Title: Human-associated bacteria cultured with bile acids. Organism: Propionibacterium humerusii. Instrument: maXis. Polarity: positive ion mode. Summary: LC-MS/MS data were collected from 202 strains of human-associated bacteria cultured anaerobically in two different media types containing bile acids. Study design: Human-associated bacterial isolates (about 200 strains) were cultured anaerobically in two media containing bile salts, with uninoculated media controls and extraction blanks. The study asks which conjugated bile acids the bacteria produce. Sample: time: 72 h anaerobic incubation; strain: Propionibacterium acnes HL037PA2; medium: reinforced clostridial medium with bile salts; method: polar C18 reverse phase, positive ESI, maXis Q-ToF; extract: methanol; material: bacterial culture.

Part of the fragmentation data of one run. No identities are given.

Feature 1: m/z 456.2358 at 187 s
idx	M/Z	Rel. Int. (%)
1	119.0481	5
2	120.0797	5
3	136.0762	100
4	137.0811	5
5	169.0977	6
6	217.1327	4
7	219.1500	12
8	220.1541	5
9	225.0940	5
10	227.1756	4
11	235.1448	31
12	236.1456	5
13	363.1433	4
14	380.2277	4
15	383.2325	5
16	405.2165	4
17	407.2049	5
18	439.2027	8

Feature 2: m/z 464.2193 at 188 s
idx	M/Z	Rel. Int. (%)
1	86.0975	13
2	120.0792	9
3	136.0741	18
4	235.1424	6
5	278.1847	4
6	328.1608	5
7	344.1159	4
8	345.1458	4
9	358.1423	18
10	384.9991	4
11	393.6747	5
12	398.6656	4
13	399.1868	5
14	407.6763	100
15	408.1786	78
16	408.6800	16
17	441.2169	4
18	464.2141	25

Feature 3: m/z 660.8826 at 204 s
idx	M/Z	Rel. Int. (%)
1	169.1336	13
2	197.1302	18
3	199.1095	17
4	227.1019	40
5	228.1026	13
6	229.1165	8
7	296.1979	37
8	297.1990	13
9	326.1747	8
10	342.1781	11
11	344.1808	100
12	345.1876	18
13	395.2656	9
14	455.2664	22
15	472.2376	8
16	583.3225	35
17	584.3209	14
18	585.3303	8

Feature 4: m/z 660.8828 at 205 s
idx	M/Z	Rel. Int. (%)
1	86.0972	15
2	169.1298	10
3	197.1274	21
4	199.1082	16
5	227.1026	54
6	229.1202	11
7	247.1305	13
8	296.1975	37
9	297.2008	10
10	342.1838	10
11	344.1823	100
12	345.1852	44
13	367.2718	10
14	395.2646	18
15	454.2283	11
16	455.2697	12
17	456.2639	12
18	583.3267	21

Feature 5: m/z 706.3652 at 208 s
idx	M/Z	Rel. Int. (%)
1	86.0958	43
2	120.0860	20
3	129.1012	18
4	136.0734	45
5	157.1308	18
6	183.1514	23
7	191.1245	30
8	230.1133	78
9	312.1500	21
10	337.2212	22
11	361.1897	19
12	365.2187	32
13	367.1606	18
14	383.2346	23
15	411.2241	34
16	412.2305	18
17	416.1975	18
18	644.0117	100

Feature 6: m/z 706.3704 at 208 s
idx	M/Z	Rel. Int. (%)
1	133.0633	14
2	136.0763	21
3	137.0847	24
4	200.1427	28
5	217.1313	14
6	230.1116	100
7	245.1163	36
8	337.2233	29
9	365.2179	16
10	366.2221	16
11	397.7359	14
12	411.2186	17
13	467.4565	14
14	575.2900	28
15	594.3259	14
16	602.0467	18
17	609.3350	34
18	644.0165	60

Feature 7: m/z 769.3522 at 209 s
idx	M/Z	Rel. Int. (%)
1	84.0436	16
2	101.0700	12
3	110.0688	9
4	159.0923	9
5	228.1307	10
6	245.1133	12
7	312.1353	8
8	364.2267	8
9	383.2217	8
10	469.2721	8
11	470.2596	9
12	476.9095	8
13	516.2647	8
14	622.8057	8
15	627.3072	10
16	672.3046	17
17	687.3850	11
18	769.3591	100

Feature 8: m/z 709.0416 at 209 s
idx	M/Z	Rel. Int. (%)
1	90.9774	10
2	110.0705	14
3	155.1138	13
4	169.1330	11
5	186.1245	13
6	200.1397	100
7	228.1351	14
8	229.1406	15
9	230.1113	27
10	316.7058	11
11	342.1833	9
12	412.2271	11
13	441.2531	10
14	633.0000	19
15	633.3243	25
16	633.6799	15
17	635.3311	15
18	635.6772	15

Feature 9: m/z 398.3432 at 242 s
idx	M/Z	Rel. Int. (%)
1	115.9613	24
2	149.9670	6
3	169.0979	5
4	171.1185	5
5	177.0287	8
6	200.0520	8
7	204.9243	7
8	210.9192	13
9	219.1072	7
10	263.0806	6
11	267.9844	10
12	283.0511	5
13	284.9559	6
14	306.1448	6
15	316.8752	6
16	339.6832	6
17	377.8704	6
18	398.3413	100

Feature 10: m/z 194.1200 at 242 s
idx	M/Z	Rel. Int. (%)
1	107.0509	30
2	123.0966	9
3	132.9697	6
4	135.0423	100
5	137.0101	6
6	149.0708	7
7	151.0260	8
8	170.9595	7

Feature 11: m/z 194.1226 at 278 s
idx	M/Z	Rel. Int. (%)
1	80.9472	4
2	84.0796	6
3	98.0624	15
4	100.9434	5
5	107.0479	35
6	108.0565	11
7	134.9251	4
8	135.0426	100
9	136.0494	16
10	147.0538	7
11	148.0890	5
12	154.0734	8
13	164.9883	8
14	194.1208	25

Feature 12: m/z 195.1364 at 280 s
idx	M/Z	Rel. Int. (%)
1	79.0529	3
2	91.0516	5
3	97.0377	4
4	107.0490	67
5	113.9371	4
6	114.9149	4
7	134.0112	4
8	134.9242	5
9	135.0426	100
10	136.0497	14
11	137.0491	4
12	138.0567	3
13	147.9367	5
14	154.0798	4
15	166.0784	4
16	169.1313	4

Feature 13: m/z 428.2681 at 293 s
idx	M/Z	Rel. Int. (%)
1	135.1170	2
2	147.1176	2
3	159.1170	2
4	199.1481	3
5	213.1650	4
6	227.1770	3
7	245.1532	7
8	254.2047	3
9	261.1860	3
10	273.1841	3
11	319.2395	3
12	337.2527	4
13	355.2635	100
14	356.2666	31
15	357.2716	5
16	373.2706	6
17	411.2171	3
18	412.2231	2

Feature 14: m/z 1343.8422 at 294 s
idx	M/Z	Rel. Int. (%)
1	431.2771	35
2	432.2782	6
3	433.2798	2
4	449.2858	1
5	839.5640	100
6	840.5663	52
7	841.5738	13
8	842.5655	3

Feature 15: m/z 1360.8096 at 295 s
idx	M/Z	Rel. Int. (%)
1	373.2734	2
2	447.2463	2
3	465.2543	2
4	855.5298	100
5	856.5331	58
6	857.5363	18
7	858.5468	3
8	859.5193	2
9	861.5588	2
10	874.5478	1
11	875.5222	2
12	913.4873	2
13	921.5280	2
14	954.5048	2
15	1263.8368	3
16	1264.8591	2
17	1265.8273	2
18	1301.3225	2

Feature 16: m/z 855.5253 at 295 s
idx	M/Z	Rel. Int. (%)
1	219.0090	5
2	232.1050	4
3	355.2610	8
4	363.2800	4
5	373.2607	4
6	431.2921	6
7	432.2926	6
8	447.2451	32
9	449.2417	4
10	465.2580	37
11	466.2543	20
12	483.2691	10
13	642.8802	5
14	651.3796	15
15	651.8797	5
16	759.7020	4
17	836.3502	4
18	855.5280	100

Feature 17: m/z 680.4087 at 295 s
idx	M/Z	Rel. Int. (%)
1	337.2581	6
2	355.2605	100
3	356.2683	27
4	357.2685	7
5	373.2702	44
6	374.2810	10
7	387.1878	6
8	419.2552	6
9	447.2430	10
10	465.2340	13
11	465.2640	16
12	605.9029	6
13	623.4031	11
14	624.3742	6
15	632.4124	8
16	632.9418	7
17	642.8900	6
18	652.3843	7

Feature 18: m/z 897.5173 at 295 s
idx	M/Z	Rel. Int. (%)
1	355.2600	7
2	409.1823	6
3	431.2751	41
4	432.2856	11
5	453.2582	12
6	454.2527	9
7	465.2541	11
8	466.2580	6
9	489.2387	100
10	490.2419	32
11	491.2366	42
12	492.2444	9
13	643.4014	6
14	652.4146	9
15	666.3657	6
16	855.5186	17
17	858.5664	7
18	876.1942	6

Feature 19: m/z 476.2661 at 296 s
idx	M/Z	Rel. Int. (%)
1	95.0845	7
2	135.1226	8
3	245.1647	10
4	325.0716	6
5	355.2634	100
6	356.2654	29
7	357.2745	9
8	374.2726	10
9	392.2562	6
10	429.2268	9
11	432.2772	20
12	438.2350	9
13	447.2402	53
14	448.2477	7
15	456.2466	16
16	456.7501	10
17	465.2498	39
18	466.2528	31

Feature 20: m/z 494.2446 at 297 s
idx	M/Z	Rel. Int. (%)
1	346.0512	6
2	399.2386	6
3	411.2184	10
4	429.2273	21
5	430.2390	9
6	431.3030	6
7	432.2714	9
8	447.2435	66
9	448.2454	11
10	453.1704	6
11	453.2559	14
12	456.7502	9
13	465.2525	100
14	466.2538	17
15	478.2586	5
16	483.2598	27
17	483.5551	5
18	484.2666	7

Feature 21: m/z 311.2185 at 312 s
idx	M/Z	Rel. Int. (%)
1	84.0788	11
2	84.9582	12
3	99.9864	6
4	108.0816	7
5	120.0548	9
6	137.0219	6
7	156.0783	6
8	164.9814	6
9	175.9255	4
10	176.9391	5
11	188.9133	7
12	192.9101	6
13	206.9315	6
14	219.8694	4
15	223.0119	7
16	243.1309	5
17	247.0613	6
18	311.2179	100

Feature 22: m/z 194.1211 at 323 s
idx	M/Z	Rel. Int. (%)
1	89.0372	5
2	100.0767	6
3	107.0490	56
4	107.0724	4
5	108.0503	5
6	109.9305	4
7	112.0265	6
8	114.9166	7
9	135.0430	100
10	135.0922	5
11	136.0472	17
12	136.9558	5
13	137.0938	4
14	149.0602	5
15	155.9721	5
16	164.9840	4
17	172.9422	7
18	178.9262	5

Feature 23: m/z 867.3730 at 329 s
idx	M/Z	Rel. Int. (%)
1	84.0787	3
2	90.9744	3
3	158.9658	3
4	216.9228	5
5	299.1212	2
6	334.8184	3
7	340.8925	3
8	377.0549	3
9	394.8879	3
10	437.2028	3
11	453.1682	100
12	454.1683	30
13	455.1685	14
14	456.1802	7
15	613.0836	2
16	625.8015	3
17	678.8141	2
18	764.2693	3

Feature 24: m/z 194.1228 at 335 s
idx	M/Z	Rel. Int. (%)
1	77.0357	6
2	79.0495	9
3	107.0505	49
4	108.0523	7
5	113.9600	9
6	133.0955	6
7	135.0437	100
8	135.0908	10
9	136.0469	9
10	173.9865	5

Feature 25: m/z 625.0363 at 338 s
idx	M/Z	Rel. Int. (%)
1	331.9532	2
2	351.9617	1
3	353.9580	1
4	373.9633	1
5	393.9690	3
6	413.9742	3
7	415.9729	2
8	455.9897	2
9	475.9939	3
10	477.9875	5
11	540.0051	11
12	541.0076	2
13	558.0203	4
14	622.0286	100
15	623.0326	17

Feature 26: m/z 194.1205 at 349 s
idx	M/Z	Rel. Int. (%)
1	77.0385	5
2	84.9600	5
3	97.9939	5
4	98.0605	10
5	107.0489	26
6	126.0880	3
7	135.0430	100
8	135.0943	4
9	136.0495	4
10	139.1094	5
11	152.9546	4
12	172.9760	4

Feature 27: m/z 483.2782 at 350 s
idx	M/Z	Rel. Int. (%)
1	115.9533	9
2	123.0776	11
3	124.9429	8
4	194.9333	8
5	264.8843	8
6	274.9161	8
7	308.8478	8
8	324.9471	7
9	331.1055	9
10	335.9889	9
11	350.7675	8
12	354.8604	8
13	376.1271	10
14	414.0578	11
15	418.8436	8
16	437.2637	100
17	438.2694	11
18	449.2464	8

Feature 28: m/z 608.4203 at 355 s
idx	M/Z	Rel. Int. (%)
1	215.1796	2
2	243.2077	2
3	275.2028	2
4	339.2690	3
5	340.2717	2
6	357.2787	100
7	358.2824	26
8	394.2655	2
9	394.7649	2
10	403.2713	3
11	412.2744	4
12	413.2322	3
13	431.2466	11
14	432.2544	3
15	449.2591	25
16	450.2614	7
17	467.2663	9
18	468.2672	2

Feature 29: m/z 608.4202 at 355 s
idx	M/Z	Rel. Int. (%)
1	135.1158	4
2	195.1389	4
3	261.1854	3
4	275.1982	3
5	339.2675	3
6	357.2794	100
7	358.2818	26
8	359.2820	4
9	394.2661	4
10	403.2700	4
11	412.2696	6
12	431.2462	18
13	432.2543	7
14	449.2574	21
15	450.2603	9
16	467.2647	11
17	468.2717	3
18	608.4241	3

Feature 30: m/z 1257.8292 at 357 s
idx	M/Z	Rel. Int. (%)
1	437.2676	3
2	473.2400	100
3	474.2436	19
4	475.2374	32
5	476.2397	9
6	797.9893	1
7	829.5562	4
8	830.5627	2
9	865.4473	2
10	865.5325	7
11	866.5455	3
12	867.5231	3

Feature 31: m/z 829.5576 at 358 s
idx	M/Z	Rel. Int. (%)
1	357.2773	4
2	415.2778	6
3	416.2828	3
4	432.2531	3
5	435.2507	3
6	437.1935	33
7	437.2650	100
8	438.1981	11
9	438.2653	24
10	439.2008	3
11	439.2690	4
12	440.2652	3
13	618.3754	3
14	628.4161	4
15	684.9908	3
16	757.5025	4
17	827.5233	5
18	829.5580	28

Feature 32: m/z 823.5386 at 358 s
idx	M/Z	Rel. Int. (%)
1	202.1060	5
2	357.2794	7
3	431.2533	19
4	432.2773	6
5	437.2645	26
6	449.2564	15
7	467.2637	12
8	601.3740	5
9	609.8846	5
10	618.3803	5
11	619.8927	5
12	627.3937	23
13	627.9026	12
14	628.4048	5
15	629.3994	4
16	734.9688	5
17	791.3531	6
18	823.5372	100

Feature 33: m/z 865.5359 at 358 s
idx	M/Z	Rel. Int. (%)
1	80.9481	29
2	111.0832	8
3	249.0485	6
4	415.2830	11
5	437.2683	23
6	449.2484	5
7	471.1172	6
8	473.2406	100
9	474.2467	20
10	475.2375	38
11	476.2327	6
12	477.2539	9
13	533.1836	6
14	642.3594	7
15	799.0381	5
16	823.5646	9
17	826.5327	6
18	843.0188	10

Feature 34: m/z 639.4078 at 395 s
idx	M/Z	Rel. Int. (%)
1	165.0763	8
2	172.0746	6
3	179.0615	5
4	184.8868	11
5	200.9489	6
6	202.9005	6
7	227.9504	6
8	232.9124	6
9	242.8515	5
10	264.9243	7
11	284.8135	5
12	295.8642	7
13	311.2897	5
14	351.2046	6
15	484.1544	5
16	506.8647	5
17	637.4340	5
18	639.4051	100

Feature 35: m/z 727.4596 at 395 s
idx	M/Z	Rel. Int. (%)
1	158.9634	18
2	174.9433	6
3	200.9511	6
4	226.9598	7
5	252.8761	6
6	253.8724	6
7	294.1395	5
8	320.8641	6
9	357.0435	10
10	388.8428	6
11	407.0453	7
12	430.8548	6
13	455.2005	6
14	553.0775	7
15	557.3480	8
16	684.0148	11
17	711.1354	5
18	727.4584	100

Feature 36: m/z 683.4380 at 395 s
idx	M/Z	Rel. Int. (%)
1	130.0515	5
2	167.1050	5
3	199.0984	4
4	200.9583	5
5	226.9470	6
6	290.1436	5
7	306.1372	7
8	320.8609	5
9	355.0843	6
10	411.0233	6
11	420.8965	5
12	430.8154	5
13	530.7866	5
14	544.7216	6
15	550.6877	6
16	593.3214	5
17	637.2957	5
18	683.4351	100

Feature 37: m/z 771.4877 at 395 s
idx	M/Z	Rel. Int. (%)
1	109.1037	6
2	150.1348	8
3	219.0841	6
4	226.9513	9
5	252.8747	8
6	293.2070	6
7	322.8813	6
8	339.2664	6
9	357.2760	18
10	358.2829	14
11	359.2896	6
12	377.2481	7
13	430.8405	16
14	430.9123	7
15	430.9634	7
16	462.9081	7
17	681.1201	6
18	771.4836	100

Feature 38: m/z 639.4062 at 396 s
idx	M/Z	Rel. Int. (%)
1	90.9772	4
2	200.9519	15
3	202.0790	5
4	284.2930	5
5	301.1422	10
6	315.2040	6
7	352.8271	4
8	361.3431	4
9	374.9485	4
10	423.9221	5
11	430.1170	6
12	437.2601	6
13	446.9169	3
14	447.7630	6
15	460.3630	4
16	500.8322	5
17	553.3016	4
18	639.4064	100

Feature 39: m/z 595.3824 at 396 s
idx	M/Z	Rel. Int. (%)
1	133.0312	9
2	184.8861	12
3	185.8875	8
4	201.0681	6
5	222.1373	6
6	252.8703	7
7	258.9080	5
8	266.0840	5
9	311.3007	9
10	315.1841	8
11	319.1724	5
12	337.1646	6
13	354.8395	5
14	409.1065	5
15	412.7947	5
16	469.2479	5
17	487.3446	5
18	595.3792	100

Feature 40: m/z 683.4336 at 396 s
idx	M/Z	Rel. Int. (%)
1	90.9777	16
2	185.8949	6
3	200.9491	5
4	216.9113	4
5	226.9451	7
6	230.9332	4
7	276.9515	3
8	283.1796	4
9	284.8656	5
10	346.7906	5
11	353.8065	4
12	410.0793	4
13	463.2513	5
14	488.9048	6
15	507.4602	4
16	597.3153	5
17	598.3264	3
18	683.4314	100

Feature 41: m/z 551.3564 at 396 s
idx	M/Z	Rel. Int. (%)
1	93.0702	7
2	141.0539	5
3	148.9534	7
4	200.9487	6
5	251.0958	8
6	256.1118	5
7	298.3473	8
8	325.0984	6
9	346.8054	6
10	349.2384	6
11	385.2509	6
12	466.2460	8
13	492.2537	6
14	504.9735	6
15	505.2246	5
16	529.9904	5
17	549.2760	5
18	551.3546	100

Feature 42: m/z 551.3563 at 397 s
idx	M/Z	Rel. Int. (%)
1	128.9532	4
2	142.0584	6
3	156.0784	4
4	163.1095	5
5	185.0766	5
6	231.1189	6
7	231.1744	6
8	265.0334	4
9	282.2764	5
10	308.1465	4
11	345.2419	11
12	347.2420	6
13	415.2758	4
14	471.0166	5
15	530.4507	6
16	533.3482	6
17	549.3835	6
18	551.3560	100

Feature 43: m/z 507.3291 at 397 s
idx	M/Z	Rel. Int. (%)
1	132.9838	8
2	156.9526	8
3	158.9652	7
4	176.1226	8
5	184.8894	23
6	189.0096	6
7	198.9114	6
8	207.0994	8
9	235.9251	9
10	259.1283	6
11	307.0805	9
12	309.2028	6
13	316.0934	6
14	344.1346	8
15	437.2644	7
16	438.2188	6
17	505.2835	9
18	507.3270	100

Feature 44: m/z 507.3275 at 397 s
idx	M/Z	Rel. Int. (%)
1	103.0407	9
2	113.0519	6
3	147.0775	10
4	164.9199	7
5	184.8889	11
6	185.8897	7
7	186.9090	6
8	236.9932	7
9	237.1852	6
10	244.8255	7
11	256.8901	6
12	343.7719	7
13	372.2387	6
14	400.2179	6
15	421.1994	6
16	495.3254	8
17	504.3300	7
18	507.3274	100

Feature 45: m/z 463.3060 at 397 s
idx	M/Z	Rel. Int. (%)
1	95.0456	15
2	120.9835	13
3	171.0628	8
4	196.0779	9
5	200.1149	7
6	200.9532	14
7	244.8461	11
8	273.1754	11
9	294.1382	9
10	337.1597	10
11	346.7932	9
12	378.0954	9
13	415.2258	8
14	431.2526	9
15	441.2645	10
16	461.2727	5
17	463.3033	100

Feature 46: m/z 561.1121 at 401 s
idx	M/Z	Rel. Int. (%)
1	145.1007	37
2	182.1227	41
3	186.0808	26
4	200.9605	37
5	266.8785	30
6	271.0367	23
7	287.0132	28
8	310.1134	30
9	331.2252	25
10	359.9830	43
11	372.9825	30
12	502.1441	25
13	526.2363	28
14	536.1850	26
15	557.8561	28
16	559.1442	56
17	559.5093	29
18	561.1128	100

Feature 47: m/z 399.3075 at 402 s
idx	M/Z	Rel. Int. (%)
1	83.0841	9
2	109.1027	8
3	136.0238	7
4	185.8842	8
5	197.0739	8
6	341.2591	9
7	343.2220	7
8	397.2946	5
9	399.3083	100

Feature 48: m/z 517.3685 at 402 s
idx	M/Z	Rel. Int. (%)
1	128.9550	14
2	184.8909	7
3	200.9526	6
4	202.9733	6
5	225.0397	6
6	241.0428	6
7	253.1229	8
8	263.2173	7
9	310.8171	7
10	330.2484	6
11	350.1895	9
12	360.3242	7
13	378.2440	7
14	407.7461	9
15	417.3036	10
16	422.2397	7
17	515.3774	6
18	517.3693	100

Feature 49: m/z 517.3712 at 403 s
idx	M/Z	Rel. Int. (%)
1	171.0601	7
2	174.9509	7
3	200.8661	7
4	211.0920	8
5	258.2629	7
6	263.8635	7
7	271.1937	7
8	271.2153	5
9	302.1564	8
10	343.1259	7
11	346.7906	6
12	417.2403	7
13	461.3148	7
14	514.4152	6
15	515.2377	6
16	515.4257	7
17	515.5127	7
18	517.3679	100

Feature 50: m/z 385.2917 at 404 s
idx	M/Z	Rel. Int. (%)
1	124.0123	6
2	129.0635	4
3	149.1212	4
4	184.8890	15
5	186.8905	3
6	202.8937	4
7	317.2122	2
8	328.0363	4
9	381.0502	4
10	383.2545	4
11	383.3879	4
12	385.2924	100

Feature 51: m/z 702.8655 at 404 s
idx	M/Z	Rel. Int. (%)
1	140.0661	11
2	158.9654	28
3	167.0018	7
4	224.8781	7
5	226.8755	16
6	226.9515	100
7	232.9064	7
8	265.1494	10
9	294.9405	10
10	300.8015	9
11	318.1130	9
12	320.8651	8
13	356.0642	11
14	362.8545	36
15	380.2441	8
16	471.3138	7
17	625.4988	7
18	660.0661	8

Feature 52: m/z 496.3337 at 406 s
idx	M/Z	Rel. Int. (%)
1	83.0591	19
2	90.9756	15
3	158.9644	100
4	196.1017	9
5	212.2335	7
6	226.8799	14
7	226.9524	54
8	237.0229	8
9	253.8808	8
10	265.1069	8
11	331.2717	6
12	357.1452	6
13	453.7962	7
14	493.2570	15
15	493.4601	8
16	494.5728	7
17	494.5985	9
18	496.3304	34

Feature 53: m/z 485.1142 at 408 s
idx	M/Z	Rel. Int. (%)
1	80.9467	33
2	90.9738	38
3	148.9332	32
4	164.9385	45
5	186.8861	33
6	187.0354	43
7	200.2014	53
8	216.9229	32
9	228.2466	37
10	255.2140	31
11	263.1456	28
12	272.0750	29
13	283.2681	38
14	312.3087	37
15	352.0079	32
16	441.1780	38
17	483.2675	39
18	485.1159	100

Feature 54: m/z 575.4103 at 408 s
idx	M/Z	Rel. Int. (%)
1	128.9527	6
2	133.1051	6
3	200.9541	6
4	230.0730	5
5	283.1668	5
6	286.2156	5
7	293.2090	5
8	317.2140	7
9	371.2541	5
10	410.1726	6
11	424.7689	5
12	437.1886	6
13	477.2272	6
14	493.2144	6
15	499.3312	6
16	529.3923	6
17	573.5070	11
18	575.4094	100

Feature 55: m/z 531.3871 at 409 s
idx	M/Z	Rel. Int. (%)
1	90.9772	29
2	158.9609	6
3	202.9449	6
4	226.8857	7
5	226.9509	24
6	256.2605	5
7	276.0438	7
8	283.2564	8
9	284.8470	6
10	349.1849	7
11	389.3090	8
12	394.8053	8
13	398.7340	6
14	471.2675	6
15	483.2299	6
16	488.3160	6
17	529.3686	14
18	531.3856	100

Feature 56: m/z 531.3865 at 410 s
idx	M/Z	Rel. Int. (%)
1	84.0625	5
2	90.9760	8
3	158.9679	7
4	184.8858	7
5	190.9238	4
6	200.9528	16
7	226.9504	5
8	257.1664	5
9	282.9380	5
10	283.2571	11
11	345.8063	7
12	370.8834	5
13	394.3633	5
14	474.3633	6
15	483.2398	7
16	503.2743	6
17	529.4430	5
18	531.3871	100

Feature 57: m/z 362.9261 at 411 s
idx	M/Z	Rel. Int. (%)
1	90.9765	100
2	92.8662	11
3	158.9619	15
4	184.8909	12
5	223.0717	6
6	226.9469	12
7	250.8814	11
8	251.0467	11
9	279.0895	7
10	286.1479	5
11	305.1720	10
12	317.2072	8
13	322.1781	5
14	333.1377	5
15	339.1848	12
16	361.1529	14
17	361.2765	11

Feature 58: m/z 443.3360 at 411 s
idx	M/Z	Rel. Int. (%)
1	128.9553	6
2	164.9212	6
3	165.1603	5
4	185.2086	6
5	186.9836	5
6	262.8661	4
7	263.0974	6
8	286.8434	4
9	343.0142	4
10	367.1746	6
11	373.1865	4
12	400.2391	4
13	403.7302	7
14	441.2547	5
15	443.3332	100

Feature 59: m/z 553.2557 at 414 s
idx	M/Z	Rel. Int. (%)
1	158.9635	3
2	198.1254	2
3	216.9256	3
4	226.9514	2
5	246.0812	3
6	268.2953	2
7	284.8215	3
8	379.2509	3
9	398.3243	2
10	419.1827	11
11	421.1749	3
12	538.6954	2
13	547.8133	2
14	550.3333	3
15	550.6275	53
16	551.3726	4
17	551.6356	28
18	553.2553	100

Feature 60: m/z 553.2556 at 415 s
idx	M/Z	Rel. Int. (%)
1	90.9765	3
2	120.0884	3
3	139.0723	2
4	158.9614	5
5	162.9045	2
6	187.1488	3
7	284.8146	3
8	297.3364	3
9	311.2904	3
10	402.8291	2
11	419.1847	14
12	420.1695	2
13	437.2060	2
14	451.3073	2
15	550.4918	2
16	550.6298	56
17	551.6317	12
18	553.2540	100

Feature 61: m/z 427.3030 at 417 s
idx	M/Z	Rel. Int. (%)
1	90.9767	67
2	148.1229	8
3	158.9631	46
4	171.0036	8
5	204.1437	7
6	223.0079	8
7	226.9517	35
8	255.1178	7
9	301.1395	24
10	311.3055	8
11	315.1171	7
12	316.2000	10
13	354.2690	7
14	357.1407	12
15	378.2480	8
16	412.1842	9
17	425.2827	56
18	427.3046	100

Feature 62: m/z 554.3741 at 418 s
idx	M/Z	Rel. Int. (%)
1	90.9768	12
2	108.0135	6
3	128.9531	10
4	158.9627	7
5	175.0291	7
6	216.9249	17
7	226.9554	15
8	316.1701	8
9	407.1990	5
10	407.2370	7
11	416.2848	8
12	419.2535	5
13	550.6322	10
14	551.3030	10
15	551.6323	37
16	552.2766	6
17	552.6379	14
18	554.3743	100

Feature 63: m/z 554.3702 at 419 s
idx	M/Z	Rel. Int. (%)
1	80.9500	14
2	90.9750	14
3	148.0274	8
4	148.9296	9
5	179.0667	10
6	193.0820	8
7	209.0252	8
8	216.9254	12
9	217.0474	9
10	226.9529	36
11	330.0509	8
12	435.0977	7
13	451.3033	7
14	551.6349	73
15	552.1718	10
16	552.5685	9
17	552.6349	28
18	554.3710	100

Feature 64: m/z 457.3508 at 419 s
idx	M/Z	Rel. Int. (%)
1	90.9771	4
2	128.9516	7
3	171.0022	4
4	184.8899	27
5	185.8887	8
6	186.8878	6
7	193.0839	7
8	200.9744	5
9	252.8745	35
10	318.7507	4
11	381.1862	5
12	381.2792	5
13	395.1476	5
14	417.2282	6
15	449.7464	6
16	455.2638	5
17	455.2924	8
18	457.3513	100

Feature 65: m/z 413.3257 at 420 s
idx	M/Z	Rel. Int. (%)
1	82.0716	5
2	83.0601	8
3	140.0655	6
4	190.0833	9
5	196.1699	5
6	224.9065	5
7	259.0398	4
8	335.1703	4
9	345.1555	5
10	350.2452	8
11	357.1425	5
12	370.1953	6
13	371.1731	17
14	372.1658	5
15	411.1211	5
16	411.2346	4
17	411.4351	4
18	413.3210	100

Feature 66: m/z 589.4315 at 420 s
idx	M/Z	Rel. Int. (%)
1	182.8959	10
2	184.8876	9
3	193.0779	6
4	216.9216	5
5	218.9123	9
6	226.9441	10
7	252.8702	11
8	320.8591	16
9	327.2861	6
10	351.0874	6
11	385.1897	5
12	388.8417	8
13	415.2260	8
14	423.3512	9
15	528.0150	6
16	554.8734	6
17	587.3917	8
18	589.4305	100

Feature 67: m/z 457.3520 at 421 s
idx	M/Z	Rel. Int. (%)
1	80.9513	5
2	184.8895	29
3	185.8911	3
4	205.0393	4
5	207.1366	4
6	213.2378	3
7	227.2089	2
8	252.8719	10
9	253.2086	3
10	328.2393	4
11	389.2484	3
12	437.2267	3
13	439.3909	3
14	455.3376	7
15	457.3487	100
